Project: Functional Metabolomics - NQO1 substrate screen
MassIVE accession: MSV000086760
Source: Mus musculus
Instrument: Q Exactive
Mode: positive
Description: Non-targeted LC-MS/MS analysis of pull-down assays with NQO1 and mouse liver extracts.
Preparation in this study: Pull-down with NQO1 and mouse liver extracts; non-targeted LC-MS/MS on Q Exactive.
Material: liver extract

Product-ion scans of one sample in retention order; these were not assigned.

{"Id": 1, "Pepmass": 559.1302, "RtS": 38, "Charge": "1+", "ions": [[261.088, 12], [263.084, 1], [277.063, 1], [283.070, 81], [284.073, 3], [285.067, 9], [299.044, 100]]}

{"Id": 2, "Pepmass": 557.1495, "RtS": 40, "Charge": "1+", "ions": [[84.044, 3], [91.887, 2], [130.050, 3], [177.033, 11], [179.049, 6], [231.044, 10], [235.021, 4], [239.106, 11], [250.039, 7], [252.055, 5], [261.088, 11], [283.070, 100], [319.137, 2], [428.080, 4]]}

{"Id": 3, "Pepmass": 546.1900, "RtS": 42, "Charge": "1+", "ions": [[76.022, 19], [84.045, 2], [116.017, 3], [130.050, 5], [131.118, 3], [144.012, 5], [162.022, 26], [179.049, 38], [215.049, 1], [233.060, 11], [239.106, 100], [245.060, 2], [291.065, 1], [308.092, 39]]}

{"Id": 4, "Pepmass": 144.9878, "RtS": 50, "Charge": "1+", "ions": [[61.011, 9], [62.019, 98], [63.998, 7], [79.022, 87], [90.948, 5], [100.112, 7], [105.981, 17], [114.986, 100], [116.909, 7], [117.103, 5], [123.992, 54], [128.071, 4], [134.920, 49], [137.944, 4]]}

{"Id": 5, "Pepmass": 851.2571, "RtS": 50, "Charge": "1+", "ions": [[130.050, 37], [131.045, 26], [177.033, 97], [179.049, 11], [199.071, 12], [209.006, 19], [211.020, 25], [231.044, 100], [235.021, 49], [239.106, 13], [261.088, 13], [277.063, 19], [288.065, 20], [355.074, 81]]}

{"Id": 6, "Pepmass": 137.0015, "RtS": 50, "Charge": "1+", "ions": [[56.966, 2], [67.994, 3], [76.999, 15], [79.022, 3], [86.004, 27], [95.009, 4], [97.995, 10], [107.000, 74], [110.035, 2], [110.996, 2], [116.005, 100], [119.035, 2], [120.002, 6], [125.011, 5]]}

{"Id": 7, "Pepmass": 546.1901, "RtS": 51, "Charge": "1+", "ions": [[58.996, 1], [76.022, 19], [84.045, 3], [91.889, 2], [116.017, 4], [130.050, 5], [131.118, 3], [144.012, 5], [162.022, 28], [170.027, 1], [179.049, 38], [233.060, 10], [239.106, 100], [308.092, 36]]}

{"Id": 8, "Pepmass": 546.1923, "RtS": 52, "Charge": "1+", "ions": [[62.032, 1], [76.022, 20], [116.016, 2], [130.050, 4], [131.118, 6], [144.012, 5], [162.022, 26], [175.873, 1], [179.049, 36], [204.123, 2], [233.059, 10], [239.106, 100], [308.092, 35], [308.127, 2]]}

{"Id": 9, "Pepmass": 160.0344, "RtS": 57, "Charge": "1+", "ions": [[60.081, 1], [63.998, 2], [65.994, 3], [79.022, 81], [80.021, 22], [80.025, 72], [81.017, 100], [82.021, 71], [97.995, 1], [107.000, 8], [107.998, 1], [108.996, 2], [116.006, 9], [117.003, 2]]}

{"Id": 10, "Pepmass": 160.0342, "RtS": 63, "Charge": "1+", "ions": [[63.007, 1], [63.998, 2], [65.994, 3], [79.022, 79], [80.021, 22], [80.025, 70], [81.017, 100], [82.021, 69], [97.995, 1], [107.000, 10], [108.997, 2], [116.006, 12], [117.003, 2], [118.002, 3]]}

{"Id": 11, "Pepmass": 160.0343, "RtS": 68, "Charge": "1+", "ions": [[61.011, 1], [63.998, 3], [65.994, 3], [79.022, 78], [80.021, 21], [80.025, 70], [81.017, 100], [82.021, 69], [101.060, 2], [107.000, 10], [108.997, 2], [116.005, 15], [117.003, 2], [118.001, 2]]}

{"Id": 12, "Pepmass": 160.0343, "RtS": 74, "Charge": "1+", "ions": [[60.081, 2], [63.998, 3], [65.994, 3], [79.022, 78], [80.021, 22], [80.025, 69], [81.017, 100], [82.021, 70], [97.995, 3], [101.060, 4], [107.000, 16], [116.005, 20], [117.003, 4], [118.002, 2]]}

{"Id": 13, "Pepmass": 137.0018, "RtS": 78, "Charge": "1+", "ions": [[56.965, 2], [67.993, 3], [76.999, 15], [79.021, 2], [86.004, 25], [95.009, 4], [97.995, 13], [107.000, 80], [107.990, 1], [108.995, 2], [110.997, 2], [116.005, 100], [120.002, 4], [125.011, 5]]}

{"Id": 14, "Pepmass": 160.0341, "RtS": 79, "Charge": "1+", "ions": [[63.998, 3], [65.994, 3], [79.022, 84], [80.021, 24], [80.025, 71], [81.017, 100], [82.021, 71], [97.995, 4], [107.000, 23], [107.998, 3], [108.997, 3], [116.005, 30], [117.003, 5], [118.002, 4]]}

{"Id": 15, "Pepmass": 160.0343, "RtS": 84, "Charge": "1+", "ions": [[63.998, 3], [65.994, 3], [79.022, 80], [80.021, 24], [80.025, 71], [81.017, 100], [82.021, 71], [86.004, 4], [97.995, 5], [107.000, 34], [107.998, 4], [108.997, 3], [116.005, 46], [117.003, 6]]}

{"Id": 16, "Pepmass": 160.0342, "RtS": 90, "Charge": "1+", "ions": [[65.994, 3], [76.999, 3], [79.022, 81], [80.021, 24], [80.025, 71], [81.017, 100], [82.021, 74], [97.995, 8], [107.000, 43], [107.998, 6], [108.997, 4], [116.005, 53], [117.003, 6], [118.002, 4]]}

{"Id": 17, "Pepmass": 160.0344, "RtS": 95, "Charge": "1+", "ions": [[79.022, 81], [80.021, 24], [80.025, 69], [81.017, 100], [82.021, 73], [86.004, 4], [97.995, 10], [107.000, 59], [107.998, 8], [108.996, 4], [113.964, 5], [116.005, 73], [117.003, 11], [118.002, 5]]}

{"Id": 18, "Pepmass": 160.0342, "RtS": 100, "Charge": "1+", "ions": [[79.022, 78], [80.021, 22], [80.025, 72], [81.017, 100], [82.021, 69], [86.004, 5], [97.995, 9], [107.000, 61], [107.998, 10], [108.996, 5], [113.964, 5], [116.005, 76], [117.003, 12], [118.002, 5]]}

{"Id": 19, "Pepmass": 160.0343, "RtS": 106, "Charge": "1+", "ions": [[76.999, 5], [79.022, 76], [80.021, 23], [80.025, 67], [81.017, 100], [82.021, 68], [86.004, 8], [97.995, 11], [107.000, 71], [107.998, 5], [113.964, 7], [116.005, 86], [117.003, 11], [125.011, 5]]}

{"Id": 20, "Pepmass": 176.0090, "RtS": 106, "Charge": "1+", "ions": [[56.965, 1], [76.999, 3], [86.004, 3], [97.995, 10], [107.000, 74], [116.005, 100], [125.011, 6], [134.956, 1], [134.979, 1], [137.002, 11], [146.007, 10], [150.951, 2]]}

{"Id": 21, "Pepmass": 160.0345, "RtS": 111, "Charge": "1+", "ions": [[76.999, 6], [79.022, 79], [80.021, 23], [80.025, 74], [81.017, 100], [82.021, 72], [86.004, 6], [97.995, 10], [107.000, 64], [107.998, 9], [108.996, 6], [113.964, 8], [116.005, 91], [117.003, 12]]}

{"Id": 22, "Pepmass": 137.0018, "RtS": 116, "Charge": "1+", "ions": [[56.965, 3], [58.988, 1], [67.993, 3], [76.999, 16], [79.021, 3], [86.004, 23], [95.009, 5], [97.995, 13], [107.000, 82], [108.995, 2], [110.996, 2], [116.005, 100], [120.002, 3], [125.011, 6]]}

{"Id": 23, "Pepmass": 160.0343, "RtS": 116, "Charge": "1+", "ions": [[76.999, 6], [79.022, 83], [80.021, 24], [80.025, 69], [81.017, 100], [82.021, 66], [86.004, 6], [97.995, 11], [107.000, 89], [107.998, 13], [108.996, 5], [113.964, 9], [116.005, 91], [117.003, 15]]}

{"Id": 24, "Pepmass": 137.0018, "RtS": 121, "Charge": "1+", "ions": [[56.965, 2], [67.993, 4], [76.999, 18], [79.022, 2], [81.070, 2], [86.004, 23], [95.009, 4], [97.995, 12], [107.000, 78], [107.990, 1], [110.996, 2], [116.005, 100], [120.002, 3], [125.011, 6]]}

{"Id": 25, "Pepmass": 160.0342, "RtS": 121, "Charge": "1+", "ions": [[76.999, 5], [79.022, 69], [80.021, 19], [80.025, 60], [81.017, 93], [82.021, 68], [86.004, 9], [97.995, 11], [107.000, 72], [107.998, 9], [108.996, 5], [113.964, 9], [116.005, 100], [117.003, 13]]}

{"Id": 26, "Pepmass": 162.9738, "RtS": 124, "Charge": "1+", "ions": [[79.022, 22], [84.960, 100], [85.059, 20], [102.970, 11], [117.055, 5], [134.979, 3], [156.092, 3], [162.974, 5]]}

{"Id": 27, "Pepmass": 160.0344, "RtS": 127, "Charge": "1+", "ions": [[76.999, 6], [79.022, 47], [80.021, 13], [80.025, 44], [81.017, 61], [82.021, 44], [86.004, 4], [97.995, 12], [107.000, 78], [107.998, 13], [113.964, 9], [116.005, 100], [117.003, 15], [125.011, 5]]}

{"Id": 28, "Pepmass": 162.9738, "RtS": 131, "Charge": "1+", "ions": [[64.960, 2], [69.034, 3], [77.873, 2], [79.022, 21], [84.960, 100], [85.059, 17], [89.060, 3], [102.970, 10], [116.967, 3], [117.055, 3], [119.000, 3], [139.982, 7], [162.973, 6]]}

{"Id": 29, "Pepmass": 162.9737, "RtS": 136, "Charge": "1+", "ions": [[57.034, 2], [71.049, 2], [79.021, 22], [81.018, 3], [84.960, 100], [85.059, 18], [89.060, 3], [99.045, 3], [102.971, 11], [117.055, 3], [134.980, 3], [139.982, 6], [159.832, 3], [162.975, 5]]}

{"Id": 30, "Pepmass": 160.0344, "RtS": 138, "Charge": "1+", "ions": [[76.999, 5], [79.022, 59], [80.021, 14], [80.025, 45], [81.017, 71], [82.021, 45], [86.004, 4], [97.995, 10], [107.000, 79], [107.998, 11], [113.964, 13], [116.005, 100], [117.003, 12], [125.011, 5]]}

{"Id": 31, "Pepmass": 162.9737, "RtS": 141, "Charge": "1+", "ions": [[56.965, 3], [79.021, 18], [84.960, 100], [85.029, 4], [85.059, 22], [102.970, 10], [117.055, 5], [139.983, 5], [147.129, 3], [162.974, 6]]}

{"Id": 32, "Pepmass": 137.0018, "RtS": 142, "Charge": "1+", "ions": [[56.965, 2], [67.994, 3], [76.999, 18], [79.022, 3], [81.070, 2], [86.004, 25], [95.009, 4], [97.995, 9], [107.000, 76], [107.990, 2], [110.996, 2], [116.005, 100], [120.002, 3], [125.011, 4]]}

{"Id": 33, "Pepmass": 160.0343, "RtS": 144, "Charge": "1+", "ions": [[76.999, 7], [79.022, 59], [80.021, 18], [80.025, 53], [81.017, 77], [82.021, 54], [86.004, 8], [97.995, 13], [107.000, 81], [107.998, 14], [113.964, 15], [116.005, 100], [117.003, 17], [125.011, 5]]}

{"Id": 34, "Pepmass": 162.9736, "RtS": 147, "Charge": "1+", "ions": [[68.908, 2], [69.034, 5], [79.022, 21], [84.960, 100], [85.059, 15], [85.877, 2], [87.099, 2], [89.060, 2], [102.970, 10], [117.055, 4], [139.982, 5], [162.975, 4]]}

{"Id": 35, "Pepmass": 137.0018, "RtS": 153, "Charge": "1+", "ions": [[56.965, 3], [67.993, 2], [76.999, 14], [79.021, 2], [81.070, 2], [86.004, 21], [95.009, 3], [95.086, 3], [97.995, 10], [107.000, 74], [107.990, 2], [116.005, 100], [120.002, 4], [125.011, 6]]}

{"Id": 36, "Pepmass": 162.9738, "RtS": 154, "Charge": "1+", "ions": [[79.022, 20], [84.960, 100], [85.059, 15], [102.970, 8], [117.055, 5], [134.978, 3], [139.983, 5], [162.974, 5]]}

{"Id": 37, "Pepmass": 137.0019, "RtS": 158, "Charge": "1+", "ions": [[56.965, 2], [76.999, 15], [79.022, 2], [81.070, 2], [86.004, 26], [95.009, 5], [95.086, 3], [97.995, 12], [98.985, 2], [107.000, 76], [108.995, 1], [116.005, 100], [120.002, 4], [125.011, 6]]}

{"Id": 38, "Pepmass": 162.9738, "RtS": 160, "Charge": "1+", "ions": [[56.966, 2], [58.074, 3], [79.021, 18], [80.114, 2], [84.960, 100], [85.059, 23], [89.060, 4], [102.970, 10], [117.055, 7], [139.982, 5], [162.974, 3]]}

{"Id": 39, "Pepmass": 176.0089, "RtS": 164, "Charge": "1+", "ions": [[56.965, 3], [76.999, 2], [86.004, 5], [97.995, 8], [107.000, 63], [116.005, 100], [125.002, 2], [125.011, 4], [134.956, 3], [134.979, 4], [137.002, 6], [146.007, 10], [150.951, 4], [152.989, 2]]}

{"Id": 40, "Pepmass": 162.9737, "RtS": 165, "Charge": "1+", "ions": [[57.071, 4], [69.034, 3], [73.033, 2], [79.022, 19], [84.960, 100], [85.039, 2], [85.059, 14], [102.970, 8], [117.055, 3], [132.900, 3], [134.979, 5], [139.982, 5]]}

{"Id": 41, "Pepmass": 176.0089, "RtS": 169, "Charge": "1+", "ions": [[56.965, 2], [76.999, 3], [86.004, 2], [97.995, 7], [107.000, 68], [116.005, 100], [125.002, 3], [125.011, 5], [134.956, 3], [134.979, 4], [137.002, 8], [146.007, 9], [150.951, 5], [152.989, 3]]}

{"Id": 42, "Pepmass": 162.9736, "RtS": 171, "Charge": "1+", "ions": [[57.071, 4], [69.034, 4], [79.021, 18], [84.960, 100], [85.059, 16], [102.971, 8], [117.055, 7], [124.150, 3], [134.979, 4], [139.982, 9]]}

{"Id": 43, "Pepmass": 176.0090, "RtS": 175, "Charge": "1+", "ions": [[56.965, 4], [86.004, 3], [97.995, 11], [107.000, 72], [116.005, 100], [125.003, 2], [125.011, 5], [134.956, 4], [134.979, 6], [137.002, 12], [146.007, 8], [150.951, 5], [152.990, 4], [158.003, 2]]}

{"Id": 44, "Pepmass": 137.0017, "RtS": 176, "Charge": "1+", "ions": [[56.965, 2], [76.999, 16], [79.022, 4], [81.070, 5], [86.004, 26], [95.009, 4], [97.995, 14], [98.985, 2], [107.000, 80], [107.989, 3], [108.995, 3], [116.005, 100], [120.001, 3], [125.011, 4]]}

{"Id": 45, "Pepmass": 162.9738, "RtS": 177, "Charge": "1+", "ions": [[56.965, 3], [79.022, 13], [84.960, 100], [85.059, 18], [89.060, 3], [91.887, 4], [102.970, 9], [117.055, 8], [139.983, 8], [162.974, 4]]}

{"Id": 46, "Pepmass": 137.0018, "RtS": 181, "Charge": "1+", "ions": [[56.965, 3], [76.999, 16], [79.021, 3], [81.070, 3], [86.004, 21], [95.009, 4], [95.086, 3], [97.995, 10], [98.985, 2], [107.000, 81], [110.997, 2], [116.005, 100], [120.002, 3], [125.011, 5]]}

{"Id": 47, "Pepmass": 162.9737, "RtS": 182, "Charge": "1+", "ions": [[54.032, 2], [78.108, 3], [79.022, 15], [80.945, 3], [84.960, 100], [85.059, 18], [91.890, 3], [102.970, 9], [107.906, 3], [117.055, 6], [134.979, 5], [139.982, 8]]}

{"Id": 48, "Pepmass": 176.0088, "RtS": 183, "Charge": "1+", "ions": [[56.965, 3], [76.999, 1], [79.022, 2], [97.995, 8], [107.000, 69], [116.005, 100], [125.002, 3], [125.011, 5], [134.956, 4], [134.979, 6], [137.002, 9], [146.007, 8], [150.951, 7], [152.989, 3]]}

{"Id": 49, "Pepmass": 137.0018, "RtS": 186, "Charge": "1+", "ions": [[56.966, 4], [67.993, 3], [76.999, 17], [79.021, 5], [81.070, 3], [86.004, 21], [95.009, 4], [97.995, 7], [107.000, 68], [108.995, 2], [110.996, 4], [116.005, 100], [120.002, 2], [125.010, 4]]}

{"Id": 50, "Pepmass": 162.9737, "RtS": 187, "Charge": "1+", "ions": [[79.021, 16], [84.960, 100], [85.059, 22], [89.060, 5], [102.971, 4], [117.055, 6], [139.983, 10]]}

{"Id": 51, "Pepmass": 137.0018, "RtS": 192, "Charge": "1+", "ions": [[56.965, 2], [58.988, 2], [76.999, 16], [79.022, 3], [81.070, 5], [86.004, 21], [95.009, 4], [95.086, 2], [97.995, 8], [107.000, 69], [110.996, 3], [116.005, 100], [120.002, 3], [125.011, 6]]}

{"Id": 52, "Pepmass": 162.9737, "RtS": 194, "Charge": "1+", "ions": [[73.022, 3], [79.018, 3], [79.022, 24], [84.960, 100], [85.059, 28], [102.970, 7], [117.055, 6], [128.954, 4], [139.982, 7], [162.973, 6]]}

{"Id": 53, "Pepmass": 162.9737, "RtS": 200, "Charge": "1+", "ions": [[55.055, 2], [79.022, 17], [80.945, 3], [84.960, 100], [85.059, 17], [87.002, 5], [89.060, 4], [102.970, 10], [117.055, 5], [139.982, 12]]}

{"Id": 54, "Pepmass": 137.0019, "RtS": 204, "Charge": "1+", "ions": [[56.965, 3], [67.993, 4], [75.875, 1], [76.999, 13], [79.022, 2], [81.070, 6], [86.004, 24], [95.009, 3], [95.086, 4], [97.995, 9], [107.000, 77], [116.005, 100], [120.002, 5], [125.011, 6]]}

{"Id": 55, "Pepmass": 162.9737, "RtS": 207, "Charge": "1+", "ions": [[79.021, 20], [81.018, 4], [84.960, 100], [85.059, 18], [89.052, 4], [89.060, 5], [100.099, 4], [102.970, 7], [117.055, 9], [134.979, 7], [137.992, 3], [139.982, 16], [162.974, 5]]}

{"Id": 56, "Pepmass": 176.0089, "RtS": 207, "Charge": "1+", "ions": [[56.965, 5], [76.999, 3], [97.995, 8], [107.000, 74], [116.005, 100], [125.002, 5], [125.011, 6], [134.027, 2], [134.956, 5], [134.979, 7], [137.002, 10], [146.007, 11], [150.951, 7], [152.989, 3]]}

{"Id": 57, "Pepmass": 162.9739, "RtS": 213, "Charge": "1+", "ions": [[55.055, 4], [73.041, 4], [79.021, 20], [84.960, 100], [85.059, 19], [89.061, 4], [102.971, 10], [109.959, 5], [116.966, 6], [117.055, 7], [119.000, 6], [139.983, 15]]}

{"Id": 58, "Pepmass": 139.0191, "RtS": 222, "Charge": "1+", "ions": [[56.965, 70], [61.040, 3], [67.994, 2], [76.999, 12], [79.022, 58], [86.004, 16], [95.009, 3], [97.996, 10], [107.000, 81], [108.995, 2], [113.964, 2], [116.005, 100], [120.002, 4], [125.011, 4]]}

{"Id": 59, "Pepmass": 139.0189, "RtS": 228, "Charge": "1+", "ions": [[56.965, 62], [61.040, 3], [76.999, 14], [79.022, 50], [86.004, 20], [95.009, 3], [97.991, 3], [97.995, 8], [107.000, 82], [110.996, 2], [113.964, 2], [116.005, 100], [120.002, 4], [125.011, 4]]}

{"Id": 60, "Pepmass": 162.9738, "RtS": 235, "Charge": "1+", "ions": [[73.029, 4], [74.026, 4], [77.996, 8], [79.022, 22], [84.960, 100], [85.059, 19], [87.001, 5], [91.117, 4], [102.970, 10], [116.967, 4], [117.055, 5], [130.853, 5], [139.982, 19], [162.974, 7]]}

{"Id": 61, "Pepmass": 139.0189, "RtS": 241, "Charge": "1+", "ions": [[56.965, 76], [61.040, 4], [67.994, 2], [76.999, 12], [79.022, 48], [86.004, 19], [95.009, 3], [97.996, 9], [107.000, 84], [107.990, 2], [113.964, 2], [116.005, 100], [120.002, 3], [125.011, 4]]}

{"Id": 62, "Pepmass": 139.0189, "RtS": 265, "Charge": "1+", "ions": [[56.965, 79], [61.040, 3], [67.994, 2], [76.999, 15], [79.022, 46], [86.004, 19], [95.009, 3], [97.991, 4], [97.995, 8], [107.000, 81], [110.997, 2], [116.005, 100], [120.002, 3], [125.011, 5]]}

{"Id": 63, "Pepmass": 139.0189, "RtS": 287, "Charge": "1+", "ions": [[56.965, 88], [61.040, 3], [67.994, 2], [76.999, 15], [79.022, 41], [86.004, 17], [95.009, 3], [97.995, 10], [107.000, 81], [108.996, 2], [110.996, 2], [116.005, 100], [120.002, 3], [125.011, 6]]}

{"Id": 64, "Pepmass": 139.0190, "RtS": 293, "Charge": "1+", "ions": [[56.965, 88], [61.040, 3], [67.993, 3], [76.999, 14], [79.022, 41], [86.004, 18], [95.009, 3], [97.991, 4], [97.995, 9], [107.000, 88], [107.990, 2], [116.005, 100], [120.002, 5], [125.011, 6]]}

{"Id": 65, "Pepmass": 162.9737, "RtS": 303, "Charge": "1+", "ions": [[55.055, 7], [56.966, 9], [57.071, 12], [79.022, 21], [84.960, 100], [85.059, 28], [87.002, 19], [89.060, 11], [99.011, 9], [110.018, 11], [117.055, 7], [139.982, 35]]}

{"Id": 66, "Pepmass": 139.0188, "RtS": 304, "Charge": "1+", "ions": [[56.965, 92], [61.040, 3], [67.993, 3], [76.999, 14], [79.022, 43], [86.004, 16], [95.009, 4], [97.991, 4], [97.995, 8], [107.000, 83], [107.990, 2], [116.005, 100], [120.002, 5], [125.011, 5]]}

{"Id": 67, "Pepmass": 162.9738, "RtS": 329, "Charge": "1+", "ions": [[55.055, 16], [66.924, 6], [77.997, 14], [79.022, 19], [80.945, 7], [84.960, 100], [85.059, 13], [87.002, 14], [89.009, 6], [98.096, 7], [110.018, 12], [139.983, 33], [140.031, 10], [162.976, 9]]}

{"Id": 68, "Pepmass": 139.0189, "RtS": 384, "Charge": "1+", "ions": [[56.965, 100], [67.993, 2], [76.999, 10], [79.022, 31], [86.004, 15], [95.009, 2], [97.991, 5], [97.995, 7], [107.000, 66], [110.997, 2], [113.964, 2], [116.005, 83], [120.002, 6], [125.011, 3]]}

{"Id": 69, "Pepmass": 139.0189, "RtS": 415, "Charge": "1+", "ions": [[56.965, 100], [61.040, 2], [67.993, 2], [76.999, 11], [79.022, 28], [86.004, 15], [97.065, 4], [97.991, 5], [97.995, 7], [107.000, 66], [110.997, 2], [116.005, 83], [120.002, 5], [125.011, 4]]}

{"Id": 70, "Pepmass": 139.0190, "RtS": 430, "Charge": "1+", "ions": [[56.965, 100], [76.999, 9], [79.022, 22], [86.004, 14], [95.009, 2], [97.065, 2], [97.991, 6], [97.995, 4], [107.000, 59], [110.997, 3], [113.964, 2], [116.006, 75], [120.002, 3], [125.011, 4]]}

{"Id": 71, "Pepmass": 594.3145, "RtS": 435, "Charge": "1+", "ions": [[79.022, 16], [108.012, 4], [126.022, 100], [145.102, 4], [159.118, 11], [161.133, 8], [173.133, 5], [199.148, 6], [208.065, 5], [319.244, 8], [337.254, 15], [355.267, 7], [462.267, 14], [480.277, 16]]}

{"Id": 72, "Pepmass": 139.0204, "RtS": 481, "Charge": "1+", "ions": [[56.965, 100], [76.999, 8], [79.022, 24], [86.004, 11], [95.009, 2], [97.065, 2], [97.991, 6], [97.995, 5], [107.000, 53], [110.997, 2], [113.964, 2], [116.005, 71], [120.002, 4], [125.011, 5]]}

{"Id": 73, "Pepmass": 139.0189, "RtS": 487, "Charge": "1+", "ions": [[56.965, 100], [76.999, 6], [79.022, 20], [86.004, 10], [95.009, 2], [97.992, 8], [97.995, 3], [107.000, 52], [110.996, 2], [113.964, 1], [116.005, 65], [120.002, 4], [125.011, 4]]}

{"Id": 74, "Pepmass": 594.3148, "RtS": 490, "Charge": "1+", "ions": [[79.022, 12], [121.102, 6], [123.080, 5], [126.022, 100], [159.118, 11], [161.134, 6], [199.149, 5], [208.064, 7], [223.148, 4], [319.244, 13], [337.254, 23], [355.264, 11], [462.269, 11], [480.279, 29]]}

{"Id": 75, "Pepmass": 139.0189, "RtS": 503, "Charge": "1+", "ions": [[56.965, 100], [67.993, 1], [76.999, 6], [79.022, 22], [86.004, 10], [95.009, 2], [97.992, 8], [97.995, 4], [107.000, 58], [108.995, 1], [110.997, 4], [116.005, 71], [120.002, 5], [125.011, 2]]}

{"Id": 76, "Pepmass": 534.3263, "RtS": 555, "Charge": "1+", "ions": [[126.022, 59], [200.152, 9], [208.065, 13], [209.133, 17], [210.136, 16], [214.168, 8], [227.143, 13], [228.147, 16], [228.183, 8], [320.246, 39], [337.254, 11], [338.257, 72], [463.271, 100], [481.282, 31]]}

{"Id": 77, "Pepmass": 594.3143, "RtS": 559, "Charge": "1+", "ions": [[126.022, 61], [159.117, 8], [199.148, 16], [208.064, 19], [209.133, 22], [211.149, 6], [213.164, 11], [227.144, 31], [227.180, 12], [241.195, 7], [319.243, 46], [337.253, 72], [462.268, 100], [480.278, 15]]}

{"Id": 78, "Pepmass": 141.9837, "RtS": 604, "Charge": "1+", "ions": [[56.965, 14], [76.999, 50], [77.997, 36], [79.022, 11], [86.004, 100], [87.002, 62], [89.008, 30], [95.009, 16], [98.013, 70], [100.957, 17], [101.003, 79], [109.020, 14], [110.018, 14], [118.967, 65]]}

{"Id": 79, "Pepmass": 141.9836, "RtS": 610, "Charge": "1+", "ions": [[56.965, 13], [59.931, 10], [76.999, 64], [77.997, 35], [79.022, 12], [86.004, 100], [87.002, 55], [89.008, 25], [95.009, 11], [98.014, 71], [100.957, 16], [101.003, 90], [109.020, 17], [118.968, 71]]}

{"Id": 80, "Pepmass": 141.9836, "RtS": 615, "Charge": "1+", "ions": [[56.965, 13], [59.931, 15], [76.999, 56], [77.997, 33], [86.004, 80], [87.002, 62], [89.008, 39], [95.009, 14], [98.013, 73], [100.957, 21], [101.003, 83], [109.020, 13], [110.018, 13], [118.968, 100]]}

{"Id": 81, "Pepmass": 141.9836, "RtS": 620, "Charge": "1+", "ions": [[56.965, 14], [76.999, 61], [77.997, 36], [79.022, 10], [86.004, 79], [87.002, 67], [89.008, 41], [95.009, 16], [96.007, 11], [98.013, 76], [100.957, 20], [101.003, 95], [109.020, 15], [118.968, 100]]}

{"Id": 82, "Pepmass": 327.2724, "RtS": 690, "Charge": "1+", "ions": [[57.071, 3], [77.006, 43], [81.070, 4], [83.086, 4], [89.060, 3], [90.976, 2], [95.016, 100], [95.086, 4], [97.101, 5], [109.032, 2], [109.102, 3], [118.032, 11], [309.262, 5], [327.273, 45]]}

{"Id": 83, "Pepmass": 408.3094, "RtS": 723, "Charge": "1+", "ions": [[81.019, 100], [94.027, 36], [108.042, 9], [136.074, 10], [150.089, 14], [164.105, 15], [178.120, 15], [192.136, 12], [206.152, 15], [221.175, 26], [236.163, 10], [248.162, 7], [250.178, 84], [266.173, 25]]}

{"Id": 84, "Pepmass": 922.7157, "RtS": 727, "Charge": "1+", "ions": [[51.948, 4], [81.019, 14], [82.050, 4], [119.124, 5], [156.206, 5], [250.178, 11], [537.396, 100], [722.276, 8], [913.505, 6]]}

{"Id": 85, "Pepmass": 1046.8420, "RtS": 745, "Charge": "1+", "ions": [[51.945, 2], [55.018, 30], [73.029, 4], [89.006, 17], [91.888, 2], [112.890, 2], [115.021, 34], [143.016, 100], [161.027, 6], [187.815, 2], [329.215, 35], [515.415, 5], [860.922, 2]]}

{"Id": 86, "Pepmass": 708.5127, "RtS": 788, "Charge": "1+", "ions": [[55.030, 4], [57.070, 26], [147.117, 3], [198.206, 3], [200.952, 3], [266.330, 3], [327.080, 16], [383.141, 41], [439.204, 61], [495.266, 100], [551.330, 44], [607.392, 32], [655.309, 3], [663.450, 20]]}

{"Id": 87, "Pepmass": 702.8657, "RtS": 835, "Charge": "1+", "ions": [[88.079, 1], [90.977, 51], [91.887, 2], [158.964, 58], [199.249, 1], [226.952, 100], [294.941, 3], [314.817, 2], [362.927, 11], [376.436, 2], [430.915, 2]]}

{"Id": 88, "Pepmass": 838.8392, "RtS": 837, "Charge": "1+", "ions": [[90.977, 36], [158.964, 53], [178.140, 2], [226.952, 100], [294.941, 3], [362.927, 11], [430.916, 9]]}

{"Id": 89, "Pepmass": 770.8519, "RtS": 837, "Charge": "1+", "ions": [[90.977, 50], [91.890, 2], [158.964, 57], [178.219, 1], [226.952, 100], [234.160, 1], [294.939, 3], [362.926, 15], [430.914, 2], [623.431, 1], [636.360, 1], [644.189, 1], [658.249, 1], [757.481, 1]]}

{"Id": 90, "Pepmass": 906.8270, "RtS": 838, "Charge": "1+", "ions": [[90.977, 36], [113.015, 2], [158.964, 47], [226.952, 100], [226.974, 4], [362.926, 10], [430.917, 7]]}

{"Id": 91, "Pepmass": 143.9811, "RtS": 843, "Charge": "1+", "ions": [[56.965, 13], [61.008, 7], [61.928, 4], [70.013, 62], [71.011, 5], [79.018, 100], [80.016, 8], [82.023, 7], [88.023, 19], [91.028, 14], [102.034, 3], [102.955, 7], [120.965, 26], [143.981, 3]]}
